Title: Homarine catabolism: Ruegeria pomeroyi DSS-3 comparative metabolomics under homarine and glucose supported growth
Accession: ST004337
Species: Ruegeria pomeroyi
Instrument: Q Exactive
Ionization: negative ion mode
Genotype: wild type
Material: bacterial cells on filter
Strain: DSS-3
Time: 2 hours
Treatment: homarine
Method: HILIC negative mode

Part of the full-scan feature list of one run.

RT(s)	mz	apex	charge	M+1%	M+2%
262	146.071	1.7e5	-	-	-
262	173.046	1.6e5	-	-	-
262	94.029	1.6e5	-	-	-
262	72.992	1.6e5	-	-	-
262	85.040	1.6e5	-	-	-
262	117.019	1.5e5	-	-	-
262	144.056	1.5e5	-	-	-
262	99.055	1.5e5	-	-	-
262	123.019	1.5e5	-	-	-
262	104.024	1.4e5	-	-	-
262	146.035	1.4e5	-	-	-
262	84.008	1.4e5	-	-	-
262	116.024	1.3e5	-	-	-
262	100.039	1.3e5	-	-	-
262	188.093	1.2e5	-	-	-
262	88.003	1.2e5	-	-	-
262	174.067	1.2e5	-	-	-
262	112.014	1.1e5	-	-	-
262	120.019	1.1e5	-	-	-
262	228.089	1.1e5	-	-	-
262	87.019	9.8e4	-	-	-
262	248.080	7.5e4	-	-	-
262	165.041	6.7e4	-	-	-
262	185.082	6.6e4	-	-	-
262	128.009	5.9e4	-	-	-
262	115.014	5.7e4	-	-	-
262	129.030	4.8e4	-	-	-
263	117.091	5.3e4	-	-	-
263	61.027	4.7e4	-	-	-
263	80.916	3.8e4	-	-	-
265	143.107	1.2e5	-	-	-
265	76.987	8.2e4	-	-	-
266	214.081	1.2e5	-	-	-
266	155.946	3.8e4	-	-	-
267	162.959	4.0e4	-	-	-
268	194.939	9.6e4	-	-	-
268	119.060	7.0e4	-	-	-
268	170.996	4.6e4	-	-	-
268	89.013	4.0e4	-	-	-
269	101.023	1.3e5	-	-	-
270	210.078	5.3e4	-	-	-
270	191.093	4.2e4	-	-	-
270	146.024	3.8e4	-	-	-
274	165.019	3.6e4	-	-	-
274	250.145	3.4e4	-	-	-
275	261.096	1.9e5	-	-	-
276	116.024	3.7e4	-	-	-
277	115.006	5.1e4	-	-	-
277	216.089	4.2e4	-	-	-
277	61.027	3.9e4	-	-	-
277	184.062	3.7e4	-	-	-
278	236.951	4.0e4	-	-	-
279	129.018	5.5e4	-	-	-
279	241.217	4.7e4	-	-	-
280	112.014	4.5e4	-	-	-
280	210.071	3.9e4	-	-	-
280	257.936	3.8e4	-	-	-
282	61.017	7.9e4	-	-	-
282	226.902	4.8e4	-	-	-
283	126.904	1.9e5	-	-	-
284	76.987	7.8e4	-	-	-
284	90.009	7.1e4	-	-	-
284	135.030	6.9e4	-	-	-
284	210.945	5.7e4	-	-	-
284	124.983	5.3e4	-	-	-
284	152.046	4.0e4	-	-	-
285	209.949	1.3e5	-	-	-
285	214.080	1.3e5	-	-	-
285	226.898	5.1e4	-	-	-
286	154.086	8.8e4	-	-	-
286	135.043	4.4e4	-	-	-
287	235.953	2.0e5	-	-	-
287	473.282	1.2e5	-	-	-
287	355.187	5.0e4	-	-	-
287	207.066	4.2e4	-	-	-
288	63.991	1.8e5	-	-	-
288	85.998	6.1e4	-	-	-
288	313.931	8.7e4	-	-	-
288	123.877	4.1e4	-	-	-
290	98.948	3.7e5	-	-	-
290	273.076	6.8e4	-	-	-
290	226.894	4.8e4	-	-	-
291	329.085	2.6e5	-	-	-
291	147.962	1.6e5	-	-	-
291	180.090	8.7e4	-	-	-
292	145.051	3.6e5	-	-	-
292	120.056	3.5e5	-	-	-
292	130.040	2.3e5	-	-	-
292	171.067	1.9e5	-	-	-
292	146.071	1.2e5	-	-	-
292	67.029	6.8e4	-	-	-
292	172.062	6.1e4	-	-	-
292	225.089	5.1e4	-	-	-
292	89.013	4.7e4	-	-	-
292	94.029	4.1e4	-	-	-
293	107.043	2.4e5	-	-	-
295	135.097	7.4e4	-	-	-
295	312.095	4.7e4	-	-	-
295	171.102	4.2e4	-	-	-
298	288.071	6.0e4	-	-	-
298	61.004	3.6e4	-	-	-
299	142.050	6.8e4	-	-	-
301	180.094	1.8e5	-	-	-
301	266.089	1.3e5	-	-	-
301	474.285	4.1e4	-	-	-
302	190.073	6.4e4	-	-	-
302	160.051	5.6e4	-	-	-
302	135.055	4.9e4	-	-	-
302	146.024	4.5e4	-	-	-
302	148.062	4.5e4	-	-	-
302	123.019	3.5e4	-	-	-
303	107.037	3.4e4	-	-	-
305	104.042	1.1e5	-	-	-
305	87.019	3.6e4	-	-	-
305	100.003	3.6e4	-	-	-
306	67.029	5.9e4	-	-	-
306	123.901	5.6e4	-	-	-
306	82.960	4.4e4	-	-	-
307	76.987	8.3e4	-	-	-
307	162.078	5.9e4	-	-	-
307	115.002	4.6e4	-	-	-
307	84.019	4.5e4	-	-	-
308	93.000	4.7e4	-	-	-
308	61.016	7.2e4	-	-	-
308	127.050	4.6e4	-	-	-
308	98.035	3.8e4	-	-	-
308	336.899	3.5e4	-	-	-
309	164.065	1.8e5	-	-	-
310	114.934	4.0e4	-	-	-
310	80.916	4.0e4	-	-	-
310	162.959	3.8e4	-	-	-
310	89.013	3.8e4	-	-	-
310	138.030	3.6e4	-	-	-
310	297.153	3.5e4	-	-	-
310	80.965	3.4e4	-	-	-
310	119.024	3.4e4	-	-	-
311	84.027	4.4e4	-	-	-
313	194.939	1.0e5	-	-	-
313	178.080	8.5e4	-	-	-
313	135.970	3.8e4	-	-	-
313	166.957	3.7e4	-	-	-
314	61.036	9.1e4	-	-	-
315	214.081	1.1e5	-	-	-
315	265.157	3.5e4	-	-	-
316	121.003	3.6e4	-	-	-
318	61.026	4.9e4	-	-	-
319	122.966	4.4e4	-	-	-
320	310.902	5.0e4	-	-	-
320	140.046	4.3e4	-	-	-
320	165.040	3.5e4	-	-	-
321	117.928	6.8e4	-	-	-
321	98.035	3.9e4	-	-	-
321	200.094	3.8e4	-	-	-
322	90.009	7.6e4	-	-	-
322	116.024	5.5e4	-	-	-
322	119.060	5.1e4	-	-	-
322	133.059	5.0e4	-	-	-
322	185.082	4.2e4	-	-	-
322	187.062	3.9e4	-	-	-
322	204.089	3.4e4	-	-	-
323	206.046	4.7e4	-	-	-
324	232.924	1.2e5	-	-	-
324	248.080	6.1e4	-	-	-
324	127.050	3.9e4	-	-	-
325	162.078	6.3e4	-	-	-
325	210.078	3.4e4	-	-	-
326	69.008	8.8e4	-	-	-
326	123.901	4.7e4	-	-	-
326	114.935	4.1e4	-	-	-
327	174.954	7.2e4	-	-	-
327	66.009	2.4e5	-	-	-
327	122.035	1.7e5	-	-	-
327	135.067	1.1e5	-	-	-
327	189.078	1.1e5	-	-	-
327	177.077	9.7e4	-	-	-
327	160.062	7.5e4	-	-	-
327	161.046	7.5e4	-	-	-
327	67.029	6.2e4	-	-	-
327	165.077	6.2e4	-	-	-
327	112.014	6.0e4	-	-	-
327	135.055	5.8e4	-	-	-
327	140.046	5.3e4	-	-	-
327	138.030	5.1e4	-	-	-
327	94.029	5.1e4	-	-	-
327	174.078	5.1e4	-	-	-
327	160.051	4.8e4	-	-	-
327	133.040	4.7e4	-	-	-
327	123.019	4.6e4	-	-	-
327	152.046	3.9e4	-	-	-
327	110.043	3.8e4	-	-	-
327	228.088	3.7e4	-	-	-
327	139.050	3.5e4	-	-	-
328	163.062	1.9e5	-	-	-
328	93.008	7.7e4	-	-	-
328	115.039	4.9e4	-	-	-
328	61.036	3.8e4	-	-	-
329	194.905	2.3e5	-	-	-
329	76.987	9.1e4	-	-	-
329	190.073	4.4e4	-	-	-
329	474.286	4.2e4	-	-	-
329	188.939	3.6e4	-	-	-
331	76.011	5.0e4	-	-	-
331	164.034	3.8e4	-	-	-
332	79.956	4.7e4	-	-	-
332	82.960	3.9e4	-	-	-
332	116.034	3.8e4	-	-	-
334	235.121	2.0e5	-	-	-
334	155.946	5.0e4	-	-	-
334	195.905	4.8e4	-	-	-
334	336.899	3.8e4	-	-	-
334	292.892	3.8e4	-	-	-
334	200.094	3.3e4	-	-	-
335	95.979	3.6e5	-	-	-
335	61.001	2.3e5	-	-	-
335	294.179	6.0e4	-	-	-
336	122.966	3.7e4	-	-	-
337	108.995	5.5e4	-	-	-
337	171.102	4.2e4	-	-	-
338	61.017	5.0e4	-	-	-
339	85.039	3.6e4	-	-	-
340	95.983	5.4e4	-	-	-
340	132.019	3.6e4	-	-	-
340	239.140	1.2e5	-	-	-
341	241.217	3.7e4	-	-	-
342	84.027	5.2e4	-	-	-
342	226.889	4.1e4	-	-	-
342	202.073	3.8e4	-	-	-
342	165.077	3.6e4	-	-	-
342	183.067	3.4e4	-	-	-
343	162.066	9.1e4	-	-	-
343	161.082	5.1e4	-	-	-
343	160.051	4.9e4	-	-	-
343	258.921	4.8e4	-	-	-
343	135.970	4.8e4	-	-	-
343	116.024	4.8e4	-	-	-
343	119.060	4.8e4	-	-	-
343	161.046	3.7e4	-	-	-
344	164.071	1.4e5	-	-	-
344	80.916	3.7e4	-	-	-
344	144.974	3.5e4	-	-	-
345	61.027	4.3e4	-	-	-
346	76.987	7.4e4	-	-	-
346	118.004	3.4e4	-	-	-
347	89.023	2.0e5	-	-	-
347	85.998	3.6e4	-	-	-
348	172.121	5.6e4	-	-	-
348	150.030	3.8e4	-	-	-
353	61.002	1.0e5	-	-	-
354	82.029	2.1e5	-	-	-
354	84.019	4.5e4	-	-	-
354	140.046	3.6e4	-	-	-
354	146.035	4.5e4	-	-	-
354	123.019	4.4e4	-	-	-
354	138.030	4.3e4	-	-	-
354	202.073	3.5e4	-	-	-
354	146.024	3.4e4	-	-	-
355	119.024	5.3e4	-	-	-
355	187.062	4.3e4	-	-	-
355	119.060	4.2e4	-	-	-
355	226.886	4.1e4	-	-	-
356	115.075	1.3e5	-	-	-
356	191.093	4.1e4	-	-	-
356	61.016	4.0e4	-	-	-
356	164.082	3.7e4	-	-	-
356	94.029	3.3e4	-	-	-
357	114.935	3.7e4	-	-	-
359	143.070	3.7e4	-	-	-
360	238.128	6.1e4	-	-	-
361	95.068	4.6e4	-	-	-
361	117.018	4.5e4	-	-	-
362	87.044	1.2e5	-	-	-
367	136.039	7.2e4	-	-	-
367	67.029	6.6e4	-	-	-
367	98.035	3.9e4	-	-	-
368	92.024	2.8e5	-	-	-
368	61.017	8.6e4	-	-	-
368	133.051	2.3e5	-	-	-
368	107.043	2.1e5	-	-	-
368	131.035	1.7e5	-	-	-
368	159.067	1.6e5	-	-	-
368	186.078	1.3e5	-	-	-
368	157.051	1.2e5	-	-	-
368	111.055	1.2e5	-	-	-
368	66.009	1.1e5	-	-	-
368	140.985	9.0e4	-	-	-
368	225.089	4.6e4	-	-	-
368	135.055	4.2e4	-	-	-
368	160.062	4.0e4	-	-	-
368	123.066	3.8e4	-	-	-
368	210.078	3.7e4	-	-	-
368	110.043	3.6e4	-	-	-
368	84.044	3.5e4	-	-	-
369	339.200	4.1e4	-	-	-
371	243.062	1.3e5	-	-	-
371	248.080	4.5e4	-	-	-
371	89.013	4.3e4	-	-	-
372	61.017	6.4e4	-	-	-
372	133.059	4.1e4	-	-	-
373	163.062	2.6e5	-	-	-
373	133.051	2.5e5	-	-	-
373	148.051	2.2e5	-	-	-
373	122.035	1.8e5	-	-	-
373	175.062	1.5e5	-	-	-
373	149.046	1.4e5	-	-	-
373	172.062	7.8e4	-	-	-
373	133.040	7.4e4	-	-	-
373	190.073	6.8e4	-	-	-
373	150.030	6.4e4	-	-	-
373	164.046	6.4e4	-	-	-
373	216.088	5.7e4	-	-	-
373	139.050	4.9e4	-	-	-
373	191.057	4.5e4	-	-	-
373	151.062	4.5e4	-	-	-
373	191.093	3.6e4	-	-	-
374	111.019	2.9e5	-	-	-
374	130.040	2.2e5	-	-	-
374	150.066	1.9e5	-	-	-
374	93.008	7.3e4	-	-	-
376	306.058	1.1e5	-	-	-
377	61.017	6.2e4	-	-	-
379	61.026	3.7e4	-	-	-
380	206.163	4.3e4	-	-	-
380	61.986	3.6e4	-	-	-
381	121.003	3.6e4	-	-	-
381	80.916	3.5e4	-	-	-
381	294.179	3.4e4	-	-	-
383	68.013	3.6e5	-	-	-
383	92.024	3.5e5	-	-	-
383	150.066	3.0e5	-	-	-
383	124.051	3.0e5	-	-	-
383	147.067	2.9e5	-	-	-
383	118.040	2.8e5	-	-	-
383	95.024	2.7e5	-	-	-
383	159.067	2.6e5	-	-	-
383	175.062	2.5e5	-	-	-
383	171.067	2.5e5	-	-	-
383	135.067	2.5e5	-	-	-
383	123.055	2.4e5	-	-	-
383	110.035	2.4e5	-	-	-
383	157.051	2.3e5	-	-	-
383	162.066	2.1e5	-	-	-
383	177.077	2.1e5	-	-	-
383	108.019	2.1e5	-	-	-
383	138.066	1.9e5	-	-	-
383	149.046	1.8e5	-	-	-
383	97.040	1.8e5	-	-	-
383	172.062	1.8e5	-	-	-
383	108.056	1.7e5	-	-	-
383	202.073	1.6e5	-	-	-
383	160.062	1.6e5	-	-	-
383	98.024	1.6e5	-	-	-
383	189.077	1.5e5	-	-	-
383	137.035	1.5e5	-	-	-
383	187.062	1.5e5	-	-	-
383	161.046	1.5e5	-	-	-
383	148.062	1.4e5	-	-	-
383	179.057	1.4e5	-	-	-
383	190.073	1.3e5	-	-	-
383	152.046	1.3e5	-	-	-
383	121.040	1.3e5	-	-	-
383	125.035	1.3e5	-	-	-
383	140.046	1.3e5	-	-	-
383	144.056	1.2e5	-	-	-
383	134.071	1.2e5	-	-	-
383	173.082	1.2e5	-	-	-
383	162.078	1.2e5	-	-	-
383	173.046	1.2e5	-	-	-
383	174.078	1.2e5	-	-	-
383	90.009	1.2e5	-	-	-
383	200.094	1.1e5	-	-	-
383	113.034	1.1e5	-	-	-
383	160.051	1.1e5	-	-	-
383	198.078	1.1e5	-	-	-
383	119.024	1.1e5	-	-	-
383	216.088	1.0e5	-	-	-
383	135.055	9.7e4	-	-	-
383	84.019	9.6e4	-	-	-
383	127.050	9.2e4	-	-	-
383	165.077	8.9e4	-	-	-
383	139.050	8.9e4	-	-	-
383	164.046	8.8e4	-	-	-
383	135.030	8.7e4	-	-	-
383	158.046	8.1e4	-	-	-
383	213.089	7.9e4	-	-	-
383	123.019	7.8e4	-	-	-
383	126.030	7.8e4	-	-	-
383	204.089	7.6e4	-	-	-
383	110.024	7.6e4	-	-	-
383	98.035	7.3e4	-	-	-
383	72.992	7.0e4	-	-	-
383	184.062	6.9e4	-	-	-
383	150.030	6.9e4	-	-	-
383	116.024	6.9e4	-	-	-
383	138.030	6.9e4	-	-	-
383	120.019	6.4e4	-	-	-
383	225.089	6.0e4	-	-	-
383	165.040	6.0e4	-	-	-
383	185.082	5.7e4	-	-	-
383	104.024	5.0e4	-	-	-
383	112.039	4.8e4	-	-	-
